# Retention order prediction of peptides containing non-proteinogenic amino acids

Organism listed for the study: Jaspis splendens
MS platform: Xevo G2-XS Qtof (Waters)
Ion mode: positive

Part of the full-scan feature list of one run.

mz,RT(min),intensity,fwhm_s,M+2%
284.295,11.54,1.1e3,2,-
102.090,11.54,7.8e2,4,-
88.075,11.56,7.1e2,3,-
392.284,11.58,9.5e2,1,-
392.289,11.59,1.2e3,2,-
391.284,11.59,3.5e3,4,-
149.022,11.60,1.5e3,4,-
85.080,11.62,1.1e3,1,-
102.091,11.62,8.8e2,5,-
85.080,11.67,1.0e3,1,-
102.092,11.68,9.2e2,2,-
833.689,11.78,6.9e2,4,-
834.186,11.81,9.0e2,3,-
834.199,11.82,7.0e2,1,-
147.932,11.86,7.6e2,2,-
338.341,11.97,9.9e3,4,5
833.687,12.04,6.9e2,2,-
88.076,12.04,7.4e2,3,-
102.090,12.08,7.2e2,1,-
101.072,12.08,1.3e3,2,-
833.689,12.09,6.9e2,1,-
833.697,12.13,7.4e2,1,-
833.688,12.15,6.7e2,5,-
102.091,12.15,9.6e2,3,-
88.075,12.20,7.7e2,4,-
102.091,12.22,7.8e2,3,-
427.375,12.33,1.1e3,2,-
834.194,12.34,6.8e2,2,-
427.377,12.39,1.3e3,6,-
88.075,12.45,8.9e2,7,-
88.076,12.56,7.7e2,3,-
112.086,12.59,7.1e2,2,-
60.044,12.66,1.0e3,4,-
102.091,12.67,1.6e3,3,-
60.046,12.71,7.7e2,1,-
88.078,12.72,1.7e3,1,-
88.075,12.75,2.0e3,4,-
101.070,12.75,1.7e3,3,-
243.884,12.76,4.7e3,1,-
482.827,12.76,7.5e2,0,-
